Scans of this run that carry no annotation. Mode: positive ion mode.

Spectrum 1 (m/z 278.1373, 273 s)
{"mz": [278.1399, 271.0793, 235.0628, 213.0310, 209.0381, 199.0631, 197.0449, 185.0473, 146.0391, 113.0604],
 "h": [100.0, 19.1, 13.7, 8.3, 8.5, 13.3, 10.0, 10.4, 10.8, 8.1]}

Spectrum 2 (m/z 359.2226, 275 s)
{"mz": [359.2257, 357.2812, 357.2135, 341.2015, 323.2087, 225.1668, 209.1185, 185.1281, 175.0790, 147.0829],
 "h": [100.0, 18.3, 9.2, 10.6, 10.3, 15.6, 11.4, 9.6, 8.9, 12.3]}

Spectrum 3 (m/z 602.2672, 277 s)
{"mz": [423.1852, 388.1033, 304.1328, 303.1296, 300.1390, 299.1419, 299.1086, 251.1145, 240.1128, 134.0600],
 "h": [6.0, 6.4, 19.0, 26.6, 26.3, 100.0, 11.8, 6.0, 7.5, 5.6]}

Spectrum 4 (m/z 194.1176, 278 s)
{"mz": [194.1192, 172.9760, 165.1196, 135.0433, 135.0007, 131.9535, 130.0545, 124.1259, 100.9901, 99.9866],
 "h": [100.0, 13.5, 12.7, 45.8, 12.2, 14.0, 21.0, 11.8, 16.6, 12.2]}

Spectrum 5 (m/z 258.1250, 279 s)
{"mz": [238.0249, 230.1072, 212.0804, 211.0760, 198.0909, 140.9879, 136.1204, 122.0717, 111.1160, 84.9582],
 "h": [13.2, 12.2, 34.0, 100.0, 11.9, 10.6, 15.5, 10.6, 17.2, 12.9]}

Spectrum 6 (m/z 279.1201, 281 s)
{"mz": [279.1200, 277.1367, 254.9540, 248.1302, 220.0899, 218.9281, 217.0915, 217.0300, 121.0716, 117.0699],
 "h": [100.0, 19.4, 25.7, 27.7, 22.8, 18.4, 18.0, 25.2, 21.9, 21.9]}

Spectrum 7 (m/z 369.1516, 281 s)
{"mz": [369.1556, 367.1782, 353.1706, 338.1799, 309.1282, 256.2177, 255.2175, 250.0992, 107.0859, 83.0083],
 "h": [100.0, 10.6, 10.9, 8.5, 18.9, 8.5, 12.0, 9.1, 32.8, 8.1]}

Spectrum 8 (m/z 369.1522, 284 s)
{"mz": [369.1509, 292.1501, 265.0796, 245.2194, 237.0603, 187.0707, 157.1055, 115.0337, 107.0858, 102.0905],
 "h": [100.0, 18.8, 19.9, 16.5, 15.8, 16.5, 15.4, 14.7, 38.4, 15.4]}

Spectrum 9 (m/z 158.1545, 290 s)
{"mz": [158.1556, 132.0460, 128.9626, 123.9430, 121.1020, 106.9937, 102.0899],
 "h": [100.0, 11.9, 9.9, 3.7, 6.5, 5.1, 10.8]}

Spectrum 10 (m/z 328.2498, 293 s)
{"mz": [328.2462, 313.0268, 294.1810, 277.0589, 269.1720, 206.0469, 161.9032, 107.0836, 86.0341, 85.0274],
 "h": [100.0, 8.3, 6.2, 6.1, 16.7, 7.4, 6.2, 6.7, 6.1, 43.0]}

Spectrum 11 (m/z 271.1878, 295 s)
{"mz": [271.1888, 223.0515, 172.9969, 168.9218, 166.1675, 108.0894, 103.0745, 99.0405, 98.1068, 95.0879],
 "h": [100.0, 9.2, 9.2, 8.2, 10.1, 12.7, 8.9, 11.8, 9.2, 7.8]}

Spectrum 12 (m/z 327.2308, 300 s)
{"mz": [327.2346, 259.1732, 231.1449, 171.0815, 159.1167, 157.1014, 145.1071, 131.0857, 105.0659, 93.0720],
 "h": [100.0, 14.0, 9.1, 10.2, 12.9, 9.7, 10.0, 9.3, 9.3, 9.4]}

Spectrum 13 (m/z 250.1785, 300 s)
{"mz": [250.1795, 228.8313, 221.0290, 218.0313, 209.9831, 208.0516, 191.0097, 189.1278, 167.9954, 80.9476],
 "h": [100.0, 10.0, 9.0, 3.6, 8.2, 9.5, 7.4, 4.9, 3.6, 10.2]}

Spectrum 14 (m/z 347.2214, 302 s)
{"mz": [347.2265, 331.1212, 330.2131, 329.2094, 302.9457, 203.1059, 175.0299, 165.0902, 162.0555, 159.1081],
 "h": [100.0, 19.8, 27.1, 61.2, 19.8, 17.1, 19.8, 19.8, 25.6, 19.4]}

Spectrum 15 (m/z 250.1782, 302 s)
{"mz": [250.1800, 209.0559, 191.0656, 149.0643, 142.9658, 137.1372, 136.0893, 135.0814, 133.0616, 125.0214],
 "h": [100.0, 5.3, 5.3, 5.3, 4.7, 8.6, 9.4, 6.0, 6.2, 9.2]}

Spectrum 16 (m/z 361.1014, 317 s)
{"mz": [260.0629, 250.0575, 238.9630, 236.0410, 231.0295, 222.0252, 220.9559, 177.0575, 150.0263, 149.0246],
 "h": [16.3, 100.0, 8.8, 10.5, 20.9, 31.5, 11.4, 8.6, 16.3, 55.6]}

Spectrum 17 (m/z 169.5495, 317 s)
{"mz": [157.0699, 151.0217, 150.0276, 149.0242, 143.0598, 139.0157, 122.9995, 113.9610, 110.1095, 93.9864],
 "h": [44.6, 98.8, 94.0, 90.4, 42.2, 100.0, 42.2, 75.9, 59.0, 49.4]}

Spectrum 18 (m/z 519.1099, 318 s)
{"mz": [519.1133, 333.0437, 317.0260, 315.0323, 269.0383, 251.0215, 233.0119, 225.0429, 207.0338, 189.0228],
 "h": [88.6, 63.6, 67.4, 100.0, 76.3, 61.0, 50.8, 55.1, 60.6, 62.3]}

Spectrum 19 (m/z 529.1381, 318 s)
{"mz": [326.0608, 325.0596, 307.1455, 307.0489, 270.0561, 269.0353, 251.0313, 243.0523, 225.0431, 207.0343],
 "h": [13.8, 100.0, 9.0, 36.3, 7.6, 14.4, 7.9, 10.8, 11.6, 15.1]}

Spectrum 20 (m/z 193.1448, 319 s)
{"mz": [189.0239, 177.0575, 170.0496, 165.0457, 160.9902, 158.0414, 149.0244, 138.1266, 135.0427, 83.0720],
 "h": [39.8, 43.6, 54.9, 39.8, 65.4, 41.4, 100.0, 72.2, 57.1, 68.4]}

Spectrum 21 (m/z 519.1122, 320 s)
{"mz": [507.4958, 442.4804, 335.0377, 333.0428, 315.0289, 269.0320, 267.1331, 264.8989, 208.0365, 207.0325],
 "h": [52.5, 20.0, 23.7, 40.7, 100.0, 52.9, 20.7, 19.7, 22.4, 27.8]}

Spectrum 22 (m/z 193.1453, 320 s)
{"mz": [167.0464, 165.0695, 151.0268, 135.0407, 130.0106, 129.9811, 126.0152, 111.9990, 99.0047, 83.0709],
 "h": [100.0, 46.7, 54.2, 60.7, 83.2, 43.9, 52.3, 79.5, 64.5, 38.3]}

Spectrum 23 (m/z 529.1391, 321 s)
{"mz": [497.0017, 325.0595, 307.0505, 269.0316, 251.0221, 245.0796, 245.0625, 233.0118, 226.0446, 184.0747],
 "h": [15.2, 100.0, 49.5, 35.6, 17.7, 23.8, 17.3, 18.6, 24.1, 15.5]}

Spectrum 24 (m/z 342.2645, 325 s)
{"mz": [342.2664, 283.1923, 251.0793, 245.0762, 240.2321, 198.1661, 183.1621, 167.9976, 123.1205, 85.0279],
 "h": [100.0, 9.6, 9.6, 10.5, 14.4, 10.9, 9.8, 9.4, 11.1, 67.1]}

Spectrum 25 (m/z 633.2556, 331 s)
{"mz": [633.2566, 429.1604, 411.1622, 327.1298, 301.1395, 300.1487, 299.1398, 283.1121, 267.1126, 225.1031],
 "h": [100.0, 9.1, 7.3, 12.2, 8.9, 13.6, 30.5, 7.5, 6.3, 10.1]}

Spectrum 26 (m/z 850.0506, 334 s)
{"mz": [850.0502, 809.0037, 808.0026, 760.3085, 543.9457, 494.2871, 472.3023, 431.9477, 319.9334, 129.1048],
 "h": [36.6, 16.9, 100.0, 8.8, 9.6, 11.1, 11.1, 8.8, 8.8, 9.1]}

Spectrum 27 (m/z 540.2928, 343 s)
{"mz": [538.3417, 537.3188, 522.2531, 504.2709, 498.4884, 456.2391, 442.4922, 388.2770, 340.2732, 209.1208],
 "h": [82.1, 51.9, 69.8, 61.3, 62.2, 67.0, 62.2, 44.3, 87.7, 100.0]}

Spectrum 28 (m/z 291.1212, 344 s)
{"mz": [291.1238, 264.0421, 227.1254, 225.9801, 224.0696, 204.0190, 197.0062, 191.0379, 145.0101, 81.0684],
 "h": [100.0, 16.0, 13.1, 19.3, 11.3, 15.6, 13.8, 12.4, 10.9, 13.5]}

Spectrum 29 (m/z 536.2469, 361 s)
{"mz": [536.2466, 476.2217, 416.2049, 297.1660, 296.1579, 214.1587, 184.0728, 132.0918, 131.0843, 104.1074],
 "h": [100.0, 18.3, 16.8, 5.0, 6.3, 28.9, 25.5, 4.9, 6.1, 13.6]}

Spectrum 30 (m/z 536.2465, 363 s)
{"mz": [536.2452, 534.3208, 476.2253, 445.4319, 296.1622, 214.1552, 184.0758, 124.9993, 117.0686, 104.1082],
 "h": [100.0, 68.4, 18.7, 6.7, 9.0, 11.1, 44.8, 10.0, 7.6, 18.5]}

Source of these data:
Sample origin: Homo sapiens
Instrument: maXis 4G
Study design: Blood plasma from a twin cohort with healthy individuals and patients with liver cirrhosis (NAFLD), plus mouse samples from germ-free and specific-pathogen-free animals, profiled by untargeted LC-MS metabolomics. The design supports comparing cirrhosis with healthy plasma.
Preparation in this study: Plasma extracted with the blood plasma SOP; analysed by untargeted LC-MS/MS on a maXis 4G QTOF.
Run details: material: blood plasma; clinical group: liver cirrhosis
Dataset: Nobel twin study blood plasma
Keywords: blood, serum, twins, NAFLD, Cirrhosis
Repository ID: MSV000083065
